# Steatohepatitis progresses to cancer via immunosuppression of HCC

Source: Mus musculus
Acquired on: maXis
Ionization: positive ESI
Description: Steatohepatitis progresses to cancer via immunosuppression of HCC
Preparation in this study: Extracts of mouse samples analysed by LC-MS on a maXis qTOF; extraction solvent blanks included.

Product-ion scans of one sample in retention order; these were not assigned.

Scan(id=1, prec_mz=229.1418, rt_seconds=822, mz=[129.0627, 184.8963, 186.9771, 189.1126, 229.1411], intensity=[6, 7, 9, 6, 100])

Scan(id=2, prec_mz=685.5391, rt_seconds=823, mz=[101.0720, 263.1625, 328.2347, 376.2488, 445.3770, 446.3704, 514.4357, 523.5167, 545.4102, 585.4434, 609.5012, 653.5072, 655.3967, 667.4327, 681.8736, 682.5428, 683.5264, 685.5386], intensity=[6, 3, 1, 1, 2, 1, 1, 1, 1, 1, 2, 1, 1, 1, 1, 2, 20, 100])

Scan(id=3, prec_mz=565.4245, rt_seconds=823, mz=[265.2579, 281.3043, 282.2828, 300.2836, 309.3251, 310.3104, 311.2058, 330.2518, 358.2151, 389.3401, 423.2861, 498.4342, 510.3690, 523.4327, 562.4923, 563.3704, 563.4431, 565.4241], intensity=[4, 5, 10, 5, 5, 5, 4, 4, 9, 4, 7, 4, 6, 4, 5, 7, 10, 100])

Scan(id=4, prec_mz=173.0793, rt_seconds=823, mz=[101.0739, 130.0595, 173.0795], intensity=[16, 10, 100])

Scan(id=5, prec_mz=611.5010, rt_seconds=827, mz=[223.1276, 263.1620, 309.2859, 328.7796, 330.2537, 331.2528, 471.3838, 511.4110, 577.5229, 595.5095, 607.9165, 608.4242, 608.4767, 608.6688, 609.3696, 609.4136, 609.4858, 611.5004], intensity=[1, 3, 1, 1, 2, 3, 3, 3, 1, 2, 1, 3, 3, 3, 2, 2, 52, 100])

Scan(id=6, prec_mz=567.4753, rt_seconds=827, mz=[154.0561, 164.9213, 184.2021, 243.1147, 253.7243, 282.2827, 319.2340, 330.2570, 338.2226, 509.3541, 516.3141, 533.4890, 549.5117, 564.4427, 564.6175, 565.4242, 565.5646, 567.4749], intensity=[4, 4, 4, 4, 3, 9, 4, 6, 4, 7, 4, 4, 4, 7, 4, 92, 4, 100])

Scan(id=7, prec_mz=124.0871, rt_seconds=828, mz=[87.8931, 124.0874], intensity=[2, 100])

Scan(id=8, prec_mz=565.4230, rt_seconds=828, mz=[152.1532, 259.1736, 299.3313, 327.3522, 330.2643, 424.2510, 509.3679, 509.3887, 527.4906, 528.3315, 545.4903, 546.5227, 562.4030, 562.4897, 563.2955, 563.4516, 563.5037, 565.4269], intensity=[4, 6, 4, 5, 4, 4, 6, 6, 5, 4, 9, 5, 4, 12, 6, 16, 10, 100])

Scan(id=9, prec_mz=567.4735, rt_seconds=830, mz=[173.0956, 176.1113, 183.1171, 258.1556, 264.2726, 282.2844, 310.3076, 332.2711, 402.2233, 465.3062, 509.3479, 564.3871, 564.4398, 565.3243, 565.4209, 565.4958, 565.5350, 567.4683], intensity=[9, 5, 4, 9, 8, 5, 4, 4, 3, 3, 3, 4, 7, 6, 65, 4, 6, 100])

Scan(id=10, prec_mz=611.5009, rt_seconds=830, mz=[151.1469, 163.1574, 223.1313, 263.1622, 274.1887, 302.2243, 330.2624, 498.4026, 511.4058, 512.4139, 608.1689, 608.4083, 608.4773, 608.6667, 609.4056, 609.4856, 609.6254, 611.5031], intensity=[2, 1, 2, 3, 1, 2, 3, 2, 1, 1, 6, 3, 4, 2, 2, 39, 1, 100])

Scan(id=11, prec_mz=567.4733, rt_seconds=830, mz=[83.0830, 123.0415, 158.9673, 173.0920, 191.1012, 258.1581, 260.1733, 264.2686, 331.2579, 332.2644, 451.2753, 494.3292, 509.3477, 547.4939, 564.4515, 565.1382, 565.4208, 567.4741], intensity=[5, 5, 5, 15, 5, 14, 5, 8, 5, 5, 9, 5, 5, 5, 12, 7, 78, 100])

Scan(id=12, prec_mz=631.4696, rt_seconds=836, mz=[89.9745, 249.2592, 267.1299, 307.2620, 309.2728, 322.1898, 324.1995, 325.2096, 389.2388, 563.4441, 564.4410, 628.0815, 628.1075, 628.5016, 629.0853, 629.4550, 629.5154, 631.4675], intensity=[5, 4, 7, 7, 4, 5, 18, 9, 5, 6, 7, 6, 5, 16, 4, 9, 67, 100])

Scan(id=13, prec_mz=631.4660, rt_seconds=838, mz=[137.0913, 174.0690, 175.1097, 223.1438, 267.1346, 324.1701, 324.2003, 325.2088, 515.0840, 563.4351, 577.5181, 587.4965, 590.4524, 613.4968, 628.4894, 628.7573, 629.5072, 631.4698], intensity=[5, 5, 6, 6, 10, 6, 15, 6, 6, 11, 5, 5, 5, 5, 19, 5, 70, 100])

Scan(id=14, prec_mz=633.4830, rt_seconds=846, mz=[144.0813, 191.1930, 215.1476, 226.9502, 267.1310, 310.3073, 328.2367, 330.2552, 349.2650, 557.0898, 562.5195, 574.4020, 617.5002, 630.4487, 630.5166, 631.4669, 631.5288, 633.4830], intensity=[6, 6, 7, 7, 5, 5, 13, 24, 6, 6, 6, 5, 7, 10, 20, 57, 60, 100])

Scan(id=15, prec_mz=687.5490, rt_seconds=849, mz=[101.0722, 107.0697, 189.1597, 264.1574, 459.7930, 505.7202, 620.4825, 665.8475, 666.8892, 667.7897, 668.1208, 669.4266, 684.5423, 685.2729, 685.4366, 685.5369, 685.7612, 687.5541], intensity=[4, 3, 3, 3, 3, 3, 3, 3, 4, 28, 12, 5, 6, 3, 11, 100, 3, 95])

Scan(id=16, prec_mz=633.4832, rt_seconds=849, mz=[107.0532, 119.0868, 219.1410, 297.1769, 301.2394, 307.2679, 328.2380, 330.2522, 452.2806, 467.2928, 500.0784, 565.4782, 567.4679, 630.5156, 631.3882, 631.4600, 631.5239, 633.4836], intensity=[5, 5, 3, 4, 4, 8, 8, 7, 4, 4, 4, 6, 4, 22, 9, 35, 48, 100])

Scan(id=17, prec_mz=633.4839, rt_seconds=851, mz=[97.1028, 187.0746, 223.1348, 227.1008, 293.2506, 308.2660, 330.2550, 357.2785, 388.2643, 413.2517, 503.6740, 565.4662, 595.4809, 613.9871, 630.5160, 631.4667, 631.5258, 633.4834], intensity=[3, 3, 6, 4, 3, 3, 6, 3, 3, 4, 3, 4, 3, 3, 17, 35, 55, 100])

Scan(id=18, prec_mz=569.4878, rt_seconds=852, mz=[135.1178, 176.0731, 260.1354, 270.2534, 277.2171, 343.1753, 481.3585, 495.3425, 503.4755, 511.3744, 525.4165, 527.1865, 565.2633, 566.4731, 566.5864, 567.3784, 567.4716, 569.4909], intensity=[4, 5, 4, 4, 4, 4, 4, 3, 3, 6, 4, 7, 3, 14, 3, 7, 83, 100])

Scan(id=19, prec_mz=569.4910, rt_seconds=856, mz=[101.0738, 158.9720, 226.9500, 265.2478, 361.9290, 388.2955, 430.9159, 509.4847, 527.0552, 545.5460, 548.5146, 553.5245, 566.3546, 566.4578, 567.3194, 567.4665, 567.8156, 569.4902], intensity=[8, 3, 4, 3, 3, 3, 6, 4, 4, 3, 3, 3, 3, 23, 3, 24, 3, 100])

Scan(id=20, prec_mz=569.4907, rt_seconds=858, mz=[123.1162, 161.0260, 162.0473, 162.9975, 193.1587, 232.0629, 254.2818, 264.2702, 339.2830, 380.3318, 511.3683, 539.2928, 548.9977, 549.5323, 566.4562, 567.3642, 567.4559, 569.4894], intensity=[3, 3, 3, 3, 3, 2, 3, 2, 4, 2, 5, 3, 3, 3, 15, 3, 31, 100])

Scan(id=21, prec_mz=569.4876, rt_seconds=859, mz=[167.0067, 266.2585, 285.8145, 301.3035, 395.4185, 430.8877, 453.3529, 510.9848, 511.3706, 527.4645, 565.4654, 566.3414, 566.4605, 566.6007, 567.3774, 567.4390, 567.4687, 569.4913], intensity=[2, 3, 3, 4, 2, 3, 3, 3, 3, 3, 3, 3, 18, 3, 7, 28, 26, 100])

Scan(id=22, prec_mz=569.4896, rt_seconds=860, mz=[109.0983, 200.9501, 211.9384, 226.9480, 230.9823, 265.2363, 267.2673, 284.8253, 354.2461, 395.4312, 549.5161, 565.4495, 566.4647, 566.5500, 566.5903, 567.2336, 567.4590, 569.4880], intensity=[2, 2, 3, 3, 2, 2, 3, 3, 2, 3, 2, 2, 15, 2, 3, 3, 23, 100])

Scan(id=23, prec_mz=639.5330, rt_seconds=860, mz=[87.0453, 101.0724, 216.2147, 223.1274, 283.2600, 297.9916, 330.2531, 332.2770, 366.2292, 423.3840, 519.5080, 537.5401, 635.9122, 636.1340, 636.5114, 637.2831, 637.5163, 639.5333], intensity=[4, 6, 3, 5, 4, 3, 11, 6, 4, 4, 4, 3, 4, 3, 11, 3, 100, 88])

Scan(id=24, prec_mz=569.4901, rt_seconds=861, mz=[75.9865, 95.0825, 201.0932, 202.0983, 265.2617, 294.9399, 365.3793, 373.2891, 383.3851, 426.4179, 430.4137, 502.9352, 511.3700, 555.8273, 566.4556, 567.3672, 567.4412, 569.4900], intensity=[2, 3, 2, 2, 2, 2, 2, 3, 3, 3, 3, 2, 2, 3, 15, 2, 19, 100])

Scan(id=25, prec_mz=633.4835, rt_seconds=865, mz=[94.0729, 101.0716, 226.9488, 227.0979, 241.1184, 245.2292, 267.1346, 324.2011, 326.2133, 326.2466, 327.2203, 330.2527, 356.6589, 565.4556, 566.4446, 630.5170, 631.5278, 633.4825], intensity=[2, 4, 4, 7, 3, 2, 4, 9, 3, 2, 2, 5, 2, 3, 2, 4, 17, 100])

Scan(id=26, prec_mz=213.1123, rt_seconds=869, mz=[90.0108, 128.1091, 169.1342, 175.1127, 213.1128], intensity=[7, 5, 8, 6, 100])

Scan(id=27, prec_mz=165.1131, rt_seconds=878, mz=[84.0644, 118.9613, 124.0852, 125.0744, 126.0856, 148.0894, 149.0851, 150.0777, 165.1112], intensity=[7, 7, 16, 14, 3, 11, 11, 6, 100])

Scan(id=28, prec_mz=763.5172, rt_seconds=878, mz=[101.0710, 102.0767, 102.1284, 158.9627, 216.9213, 226.9493, 352.8908, 422.8839, 502.2433, 520.2737, 633.4795, 634.8922, 653.1033, 692.7054, 760.5147, 761.5073, 761.9308, 763.5170], intensity=[100, 2, 4, 2, 3, 11, 2, 2, 4, 2, 3, 2, 2, 2, 4, 3, 2, 4])

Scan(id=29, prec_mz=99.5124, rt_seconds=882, mz=[79.0005, 88.0048, 89.0026, 92.9466, 96.9479, 97.0094, 98.0120], intensity=[6, 52, 6, 4, 3, 100, 13])

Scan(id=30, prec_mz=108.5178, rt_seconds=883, mz=[82.9972, 85.0071, 87.0006, 88.0031, 89.9510, 94.0127, 96.9991, 97.0173, 98.0131, 98.9519, 106.0148], intensity=[19, 22, 42, 23, 17, 22, 24, 22, 100, 20, 42])

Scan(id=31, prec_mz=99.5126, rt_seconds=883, mz=[74.9365, 78.9987, 79.9959, 83.9954, 85.9172, 87.0072, 87.9712, 88.0045, 88.9503, 89.0043, 92.9487, 96.0098, 96.9866, 97.0101, 98.0077], intensity=[3, 13, 2, 1, 2, 7, 2, 38, 2, 12, 7, 8, 3, 100, 26])

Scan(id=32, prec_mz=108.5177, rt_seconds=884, mz=[80.9384, 87.0045, 88.0047, 96.0107, 97.0099, 97.9503, 98.0127, 99.9478, 100.0140, 105.0052, 106.0142], intensity=[8, 42, 19, 22, 11, 12, 100, 13, 12, 11, 23])

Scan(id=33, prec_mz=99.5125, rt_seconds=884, mz=[74.9361, 77.9993, 79.0011, 81.9586, 87.0038, 88.0047, 88.0980, 89.0063, 90.0089, 90.9459, 96.0097, 96.9480, 97.0103, 98.0078], intensity=[4, 3, 5, 1, 13, 28, 2, 3, 2, 3, 20, 2, 100, 10])

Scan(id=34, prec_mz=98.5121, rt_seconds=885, mz=[85.0257, 86.0054, 87.0044, 88.0036, 95.0115, 96.0100, 96.9755, 97.0096], intensity=[3, 12, 62, 7, 8, 100, 2, 51])

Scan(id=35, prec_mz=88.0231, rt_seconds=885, mz=[77.0038, 77.0713, 77.9988, 86.0067], intensity=[18, 10, 74, 100])

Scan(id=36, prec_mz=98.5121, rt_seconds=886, mz=[77.0028, 77.9976, 78.9970, 86.0051, 86.0540, 87.0039, 87.0666, 88.0041, 90.9465, 95.0118, 96.0097, 97.0113], intensity=[2, 7, 1, 3, 1, 94, 1, 2, 4, 3, 100, 6])

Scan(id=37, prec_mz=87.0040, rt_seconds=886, mz=[77.0021, 87.0054], intensity=[13, 100])

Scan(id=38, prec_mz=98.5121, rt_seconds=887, mz=[77.9994, 86.0055, 87.0045, 88.0060, 88.9532, 90.0087, 90.9464, 95.0108, 96.0095, 97.0094], intensity=[7, 7, 100, 3, 1, 2, 2, 6, 82, 5])

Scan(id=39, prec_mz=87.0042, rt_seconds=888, mz=[76.9983, 87.0047], intensity=[16, 100])

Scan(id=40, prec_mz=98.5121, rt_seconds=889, mz=[77.0021, 77.9988, 86.0069, 87.0043, 87.0535, 88.0052, 90.0096, 90.9476, 95.0119, 96.0093, 97.0104], intensity=[1, 10, 10, 92, 1, 2, 2, 4, 7, 100, 5])

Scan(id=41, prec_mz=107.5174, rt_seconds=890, mz=[77.0009, 86.0051, 87.0048, 88.0409, 90.0031, 95.0100, 96.0100, 97.0083, 97.9532, 99.8506, 102.1177], intensity=[21, 100, 97, 11, 20, 19, 20, 17, 19, 13, 7])

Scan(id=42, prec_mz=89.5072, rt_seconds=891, mz=[77.9987, 82.9968, 86.0065, 87.0042, 88.0057], intensity=[7, 1, 19, 100, 1])

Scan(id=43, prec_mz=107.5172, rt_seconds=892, mz=[86.0061, 87.0073, 93.0187, 95.0112, 95.0331, 96.0062, 97.9504, 98.0147, 104.0175], intensity=[61, 22, 13, 100, 19, 23, 14, 32, 17])

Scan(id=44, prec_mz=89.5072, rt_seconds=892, mz=[77.0028, 77.9974, 82.9969, 86.0062, 87.0043, 87.0514, 88.0026], intensity=[1, 7, 1, 15, 100, 1, 2])

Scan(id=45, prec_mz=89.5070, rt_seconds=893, mz=[77.0026, 77.9984, 86.0066, 86.9073, 87.0043], intensity=[2, 8, 9, 1, 100])

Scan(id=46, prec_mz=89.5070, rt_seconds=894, mz=[77.0013, 77.9991, 86.0068, 87.0042], intensity=[1, 3, 11, 100])

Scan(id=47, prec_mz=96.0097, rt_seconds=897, mz=[75.9447, 77.9990, 79.9958, 81.9369, 81.9991, 82.9970, 86.0068, 87.0051, 90.9490, 92.0435, 94.0139, 96.0093], intensity=[2, 13, 2, 2, 3, 4, 26, 100, 14, 3, 3, 62])

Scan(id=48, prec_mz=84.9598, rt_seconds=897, mz=[84.9606, 85.0075], intensity=[100, 14])

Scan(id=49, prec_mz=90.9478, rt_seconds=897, mz=[76.9425, 78.0000, 79.0192, 81.9396, 87.0045, 88.9534, 90.9503], intensity=[3, 14, 7, 3, 100, 5, 17])

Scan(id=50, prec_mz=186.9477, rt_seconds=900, mz=[84.9603, 97.9702, 104.9529, 105.9381, 114.9714, 116.9704, 117.9783, 119.9749, 128.9504, 131.9732, 136.9519, 143.9596, 146.9591, 159.9672, 163.9421, 174.9861, 179.9818, 181.9501], intensity=[33, 22, 19, 25, 48, 26, 35, 38, 33, 20, 21, 22, 23, 22, 84, 22, 28, 100])
